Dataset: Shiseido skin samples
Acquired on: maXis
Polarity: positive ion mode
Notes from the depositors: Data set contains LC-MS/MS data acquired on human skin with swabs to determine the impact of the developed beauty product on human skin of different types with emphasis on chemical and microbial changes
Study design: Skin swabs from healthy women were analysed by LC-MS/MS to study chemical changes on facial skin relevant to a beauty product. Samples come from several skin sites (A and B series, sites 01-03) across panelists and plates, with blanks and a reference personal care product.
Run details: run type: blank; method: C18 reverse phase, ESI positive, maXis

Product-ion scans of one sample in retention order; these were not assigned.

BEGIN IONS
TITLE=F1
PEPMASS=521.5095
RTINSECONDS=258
518.5005 15
507.9984 34
507.5023 100
498.9896 25
498.6635 15
498.4990 46
462.8495 22
456.3469 16
448.3232 17
437.0045 15
426.8504 21
405.4936 13
392.8405 12
368.8669 16
357.8185 12
342.9208 15
339.9794 15
319.9351 20
308.9050 17
295.8475 12
238.9539 12
193.9091 20
END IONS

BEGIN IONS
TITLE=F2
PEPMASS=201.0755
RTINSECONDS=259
201.0737 100
186.1165 10
184.9749 10
184.9462 10
165.1270 10
161.9562 12
153.1247 14
END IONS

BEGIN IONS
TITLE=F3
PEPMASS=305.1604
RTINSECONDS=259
305.1584 100
303.2021 5
303.1456 6
289.9733 10
287.0547 7
285.2767 5
278.9365 2
251.9189 15
202.1433 4
END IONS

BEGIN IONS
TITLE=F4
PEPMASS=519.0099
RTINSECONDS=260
519.0034 31
516.5062 13
507.9985 43
507.9584 10
507.4943 100
502.9701 12
499.9807 11
499.0078 22
498.5117 32
469.4206 14
469.1003 13
453.9425 11
416.4109 23
414.8571 12
395.9876 16
344.8664 14
342.9266 11
268.9235 13
250.9070 11
212.9280 13
171.0052 10
136.0052 9
END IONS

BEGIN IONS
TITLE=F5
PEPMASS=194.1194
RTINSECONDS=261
194.1209 100
177.9733 33
176.9819 97
174.9803 47
159.9886 42
158.9702 76
151.1008 32
136.0512 41
133.0863 41
END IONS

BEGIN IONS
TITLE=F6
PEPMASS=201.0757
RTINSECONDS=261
201.0739 100
194.9977 3
182.9863 9
167.9754 6
155.1271 8
138.1327 11
109.0982 6
95.0862 13
END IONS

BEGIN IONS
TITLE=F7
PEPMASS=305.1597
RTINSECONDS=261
305.1568 100
303.1054 8
288.9028 5
253.0657 10
251.0806 6
103.0767 12
END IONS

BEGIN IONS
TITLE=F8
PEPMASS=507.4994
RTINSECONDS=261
507.5007 100
499.4971 12
498.6552 14
498.5706 13
498.4895 37
495.9760 10
493.9283 10
483.9882 11
480.4795 15
476.8242 10
451.4914 10
431.9476 11
428.4798 14
425.4994 10
424.4682 16
404.9943 12
400.9851 10
395.4815 14
390.8214 12
309.9107 12
229.9180 14
175.9899 13
END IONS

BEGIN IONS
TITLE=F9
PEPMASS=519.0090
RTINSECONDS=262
519.0065 17
517.2935 16
508.0112 19
507.4935 100
498.4921 25
488.3161 29
482.2851 20
480.4926 18
474.1646 19
472.9554 16
465.8608 25
453.9526 17
453.9225 20
433.9467 28
423.3616 22
402.8443 19
389.7908 30
377.4643 21
343.9446 16
339.9498 29
309.8766 24
202.0844 20
END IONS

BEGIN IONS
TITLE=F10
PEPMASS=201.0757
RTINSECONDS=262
201.0728 100
189.0827 12
164.9244 11
159.9444 9
152.9276 7
141.9581 7
END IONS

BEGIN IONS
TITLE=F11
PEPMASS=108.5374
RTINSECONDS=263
99.5535 3
99.5308 36
98.5121 100
97.0815 20
95.3303 7
90.9539 6
90.5256 37
89.9614 27
END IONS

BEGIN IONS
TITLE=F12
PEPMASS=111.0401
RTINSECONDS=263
106.0345 100
97.0271 34
92.9879 78
88.0234 93
END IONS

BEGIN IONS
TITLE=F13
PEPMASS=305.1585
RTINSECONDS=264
305.1578 100
303.1555 11
299.9391 17
294.3447 18
288.9881 8
285.2822 14
275.9506 22
269.1180 26
223.9231 18
186.8979 31
172.0604 17
END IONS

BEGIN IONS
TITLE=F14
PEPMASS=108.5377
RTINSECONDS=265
108.5387 53
100.0322 36
99.5305 56
98.5146 40
90.5254 100
79.0169 39
END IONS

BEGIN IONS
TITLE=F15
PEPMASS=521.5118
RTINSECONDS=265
519.5161 14
519.0013 15
511.6240 10
508.0076 41
507.4990 100
506.0882 13
502.4203 13
498.9964 20
498.4969 52
466.4878 11
451.4965 12
406.1439 11
366.1635 12
354.3123 11
350.0363 16
339.3710 11
321.9246 14
305.8333 10
286.8639 10
223.0183 10
210.0909 12
150.9673 12
END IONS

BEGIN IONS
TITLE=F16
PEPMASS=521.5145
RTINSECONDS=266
516.5044 35
508.0019 98
507.4968 84
498.4962 100
496.7954 40
489.7686 38
486.8051 37
472.8418 34
453.2068 46
451.4848 30
447.2932 33
432.8748 47
429.8434 32
417.8046 43
417.3399 36
408.4776 31
405.8465 36
402.8463 44
400.8683 37
271.8818 33
267.9084 40
208.9649 36
END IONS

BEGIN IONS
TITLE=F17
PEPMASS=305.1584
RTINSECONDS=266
305.1594 100
288.9983 8
286.8918 10
251.9761 4
END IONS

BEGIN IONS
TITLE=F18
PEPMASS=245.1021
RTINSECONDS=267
245.1001 100
243.1553 7
209.0473 29
192.9748 22
185.9045 12
END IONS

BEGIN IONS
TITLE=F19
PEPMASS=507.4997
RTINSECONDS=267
507.4998 100
498.6879 22
498.4952 52
488.9919 24
488.7936 15
480.1542 21
472.7945 22
461.8973 14
458.9963 33
452.7899 21
451.9910 30
451.4837 36
450.0034 22
436.9987 17
433.9552 18
429.8813 29
418.2948 27
395.4772 24
328.9003 33
314.8494 39
287.8651 30
281.8919 37
END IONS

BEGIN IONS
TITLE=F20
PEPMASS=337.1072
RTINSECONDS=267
320.8928 39
305.0215 19
302.0484 60
299.9024 79
272.9913 31
272.8889 100
246.8659 58
234.8653 88
190.0762 14
176.8982 57
END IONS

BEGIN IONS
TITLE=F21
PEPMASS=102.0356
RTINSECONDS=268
89.0217 78
84.9574 100
END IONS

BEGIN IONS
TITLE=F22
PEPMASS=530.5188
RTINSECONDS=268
516.3975 10
512.9332 15
512.8625 16
508.3828 15
507.4917 32
503.6636 41
498.9901 35
498.4924 100
493.9621 21
472.7998 20
454.9303 17
450.9945 32
434.8204 18
433.9437 27
414.9115 28
392.8275 36
388.3455 17
370.8885 26
367.8854 12
366.4102 30
322.1587 38
159.1094 21
END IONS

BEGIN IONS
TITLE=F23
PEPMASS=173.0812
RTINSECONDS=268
173.0781 100
155.0780 30
154.0626 19
149.9367 22
92.9035 4
END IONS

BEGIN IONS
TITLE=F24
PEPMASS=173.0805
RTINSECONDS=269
173.0769 100
142.9808 16
133.9773 3
END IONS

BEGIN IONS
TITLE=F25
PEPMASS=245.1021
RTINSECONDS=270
245.1037 100
124.0877 21
END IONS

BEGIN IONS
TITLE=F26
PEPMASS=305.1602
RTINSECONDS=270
305.1610 100
286.2732 15
266.9565 9
266.9014 12
260.9145 11
251.0845 12
209.0627 12
207.0587 14
119.0844 16
END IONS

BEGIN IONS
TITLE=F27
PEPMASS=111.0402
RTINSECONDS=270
109.0369 74
97.0276 69
91.0278 66
88.0230 100
74.9736 49
END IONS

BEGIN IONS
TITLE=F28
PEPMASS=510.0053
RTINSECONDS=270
508.4975 20
507.9976 33
507.4937 39
506.8387 16
502.9844 31
498.4976 100
494.8175 16
492.4631 19
480.9348 22
442.8992 20
420.8657 18
420.8112 21
412.8457 24
392.9139 32
381.2009 16
377.8956 18
339.7723 29
308.9215 25
293.8617 17
259.0714 19
257.2490 24
247.0170 23
END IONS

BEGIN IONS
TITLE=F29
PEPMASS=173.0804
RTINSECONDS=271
173.0794 100
169.9147 10
157.1261 11
138.9607 7
END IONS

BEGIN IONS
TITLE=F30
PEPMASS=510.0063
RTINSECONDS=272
508.0006 57
507.5009 100
507.4236 15
502.7475 20
499.0057 39
498.4931 52
480.4723 27
479.8145 14
454.1932 18
453.9449 18
440.0075 15
437.3331 15
430.8513 19
419.4465 20
376.3998 17
369.0245 14
339.9806 13
312.8766 12
272.8915 15
246.9297 15
194.9103 15
136.9197 15
END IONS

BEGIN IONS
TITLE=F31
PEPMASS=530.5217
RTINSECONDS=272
521.4008 23
510.9830 23
507.5026 100
498.5013 28
486.3090 25
473.8197 33
467.1645 36
464.8474 27
463.8505 36
457.8187 32
446.9784 31
431.7324 21
425.8609 28
404.9850 20
384.8122 27
383.8123 24
380.7770 30
360.2432 31
304.8837 39
271.9220 24
201.0864 28
130.9716 32
END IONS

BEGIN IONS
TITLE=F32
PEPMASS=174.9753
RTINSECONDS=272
174.9763 100
164.0366 33
156.9746 18
156.9574 17
138.9649 30
137.9788 20
97.1121 28
END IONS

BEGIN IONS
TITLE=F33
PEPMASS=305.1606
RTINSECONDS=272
305.1584 100
278.9466 10
268.9171 7
246.0935 6
195.0889 13
192.0923 7
183.1706 8
117.0936 7
END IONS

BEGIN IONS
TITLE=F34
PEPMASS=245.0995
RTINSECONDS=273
245.1007 100
241.9366 37
227.9643 26
217.9330 9
188.9751 39
END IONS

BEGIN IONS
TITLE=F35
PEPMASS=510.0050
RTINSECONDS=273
508.0066 10
507.4951 100
504.1049 9
503.4204 9
499.1024 14
498.9888 9
498.5010 20
489.5067 12
488.9734 12
484.5818 13
466.9611 8
454.9298 17
452.8157 12
451.4966 21
401.9505 15
367.0302 10
342.4141 14
339.9557 12
320.9135 10
275.8916 12
208.9635 11
193.1567 9
END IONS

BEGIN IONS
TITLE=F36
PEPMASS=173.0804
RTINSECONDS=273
173.0807 100
158.9346 11
156.9646 20
154.9630 7
142.9846 22
138.9666 12
136.0368 17
131.9300 9
125.9687 14
118.9695 14
109.1051 20
102.0916 16
END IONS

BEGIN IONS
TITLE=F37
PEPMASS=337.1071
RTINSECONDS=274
337.1056 100
333.9158 11
332.2326 3
330.9244 10
329.8978 12
317.8159 2
317.1872 13
313.0087 9
310.9174 9
308.9568 7
308.9054 14
303.8830 11
295.8940 8
284.8824 7
259.0013 17
250.0328 7
236.8639 13
222.8801 8
219.8840 14
205.0764 11
148.8083 3
END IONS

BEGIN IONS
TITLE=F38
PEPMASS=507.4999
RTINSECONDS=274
507.5010 100
505.3332 23
499.7726 17
498.9441 14
498.4938 100
495.9715 17
492.7667 16
470.8163 14
450.8458 17
446.8806 13
442.4992 12
408.3340 18
400.3520 13
395.4878 19
388.8893 12
374.8568 14
371.9707 13
331.1721 14
304.8683 12
302.8974 15
290.9160 17
263.8873 16
END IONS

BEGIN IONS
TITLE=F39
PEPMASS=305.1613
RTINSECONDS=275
305.1594 100
303.1768 7
288.7074 2
274.0439 10
267.9507 10
251.9234 11
249.9057 15
230.9335 13
206.8879 15
200.1757 8
191.0563 13
END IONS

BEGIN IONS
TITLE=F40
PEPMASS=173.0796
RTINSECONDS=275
173.0775 100
156.9633 13
155.9700 25
154.0784 13
149.9436 5
133.9773 18
116.9983 15
END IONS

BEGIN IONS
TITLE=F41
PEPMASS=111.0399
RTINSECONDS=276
100.0349 49
99.0146 64
97.0277 53
96.0100 45
88.0247 100
79.0178 25
END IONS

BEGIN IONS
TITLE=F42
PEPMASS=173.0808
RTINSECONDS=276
173.0803 100
107.0480 21
END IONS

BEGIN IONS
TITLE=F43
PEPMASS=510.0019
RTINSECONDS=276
508.0013 45
507.4936 100
498.4953 36
489.4773 16
485.9080 25
460.4973 27
453.8018 20
452.5034 24
433.9591 15
395.9974 24
395.4876 18
393.3581 19
330.9565 16
324.3438 17
310.8503 21
306.3336 18
290.8896 16
274.0939 22
260.1064 17
247.9354 20
233.0655 18
230.9235 22
END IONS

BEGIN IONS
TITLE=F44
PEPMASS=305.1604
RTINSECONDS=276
303.1390 62
299.8886 100
287.1230 15
287.0921 86
286.9228 68
251.8430 43
248.9476 64
227.0349 70
END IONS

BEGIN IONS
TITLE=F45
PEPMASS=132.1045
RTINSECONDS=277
132.1031 68
86.0963 100
END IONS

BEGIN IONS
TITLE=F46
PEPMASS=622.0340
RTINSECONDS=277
616.7818 68
604.9924 58
591.9094 74
582.3866 69
565.9603 100
564.9548 67
496.7978 77
480.7830 60
468.8294 77
465.8794 72
423.7952 66
416.9785 95
415.9660 86
391.9712 87
352.7947 65
352.0309 62
335.8197 88
310.9975 58
309.9529 57
290.9334 58
206.9652 49
115.9596 73
END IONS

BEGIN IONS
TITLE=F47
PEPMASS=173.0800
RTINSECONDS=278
173.0791 100
156.9504 15
152.0341 4
130.0413 13
116.9904 13
END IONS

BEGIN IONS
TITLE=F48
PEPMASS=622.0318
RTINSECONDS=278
622.0334 100
594.7439 11
558.0036 11
540.0103 12
534.9969 13
501.7816 15
482.8286 12
469.7503 18
451.7500 13
437.8499 14
429.7534 15
413.3378 19
412.9072 12
390.3679 18
351.4254 19
339.8418 21
315.9301 11
315.3454 12
266.9200 15
247.9322 15
246.9226 16
245.0529 17
END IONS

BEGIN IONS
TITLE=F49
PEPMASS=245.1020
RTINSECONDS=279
245.1021 100
229.9436 13
191.4258 19
END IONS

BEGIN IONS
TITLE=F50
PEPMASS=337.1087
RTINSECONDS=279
337.1099 100
299.9132 14
269.8793 23
260.0200 18
203.9136 24
170.8549 14
END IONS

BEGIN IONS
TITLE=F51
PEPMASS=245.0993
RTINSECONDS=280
245.0991 100
233.9207 3
210.9885 12
200.1393 4
186.0988 8
182.9610 6
END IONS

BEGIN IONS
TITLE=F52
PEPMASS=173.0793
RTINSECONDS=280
173.0793 100
148.0464 17
124.9953 4
END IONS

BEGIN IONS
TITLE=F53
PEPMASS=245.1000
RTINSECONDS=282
227.0328 93
226.9979 100
213.9165 97
160.0827 86
END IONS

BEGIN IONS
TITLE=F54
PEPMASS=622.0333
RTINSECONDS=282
622.0291 100
542.0076 15
540.0069 15
508.7499 12
506.8301 18
492.8336 14
476.6965 12
471.2751 13
443.8296 11
438.3593 16
429.8604 14
429.8039 12
411.3315 15
403.0234 12
400.9300 11
382.8632 12
368.8781 13
362.8409 16
352.8152 14
309.9619 12
298.9141 13
211.0651 13
END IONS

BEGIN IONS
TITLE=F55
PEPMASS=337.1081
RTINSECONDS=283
337.1061 100
335.1659 29
328.8844 35
326.9068 40
323.9074 5
316.9038 15
312.0038 36
303.8601 35
299.9031 41
290.9041 26
256.8855 37
243.8754 57
242.9310 34
END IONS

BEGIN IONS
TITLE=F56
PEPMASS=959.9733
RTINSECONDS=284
959.9653 100
885.1127 6
864.4130 9
791.6601 10
767.7281 9
752.2608 12
749.6776 8
726.5331 3
723.1338 2
657.9545 6
586.6757 8
424.0498 2
370.9716 7
314.1561 2
END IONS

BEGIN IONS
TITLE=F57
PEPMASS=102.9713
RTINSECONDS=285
97.0301 100
88.0201 30
85.0290 33
84.9906 30
84.9598 31
END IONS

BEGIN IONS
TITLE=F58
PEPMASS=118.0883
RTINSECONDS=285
118.0860 100
104.5354 3
100.0217 14
END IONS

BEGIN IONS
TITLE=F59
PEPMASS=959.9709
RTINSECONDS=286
959.9613 100
957.9813 13
943.0236 9
922.7565 9
921.9779 6
903.0122 9
865.8339 8
820.8812 8
806.9904 2
791.1772 6
782.7842 8
730.3357 3
715.6624 18
713.9522 6
705.6566 6
704.6904 10
701.2606 10
692.2032 10
682.6899 11
645.7593 9
607.6507 17
425.8381 9
END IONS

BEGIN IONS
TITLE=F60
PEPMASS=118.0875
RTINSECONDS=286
118.0879 100
101.0683 11
END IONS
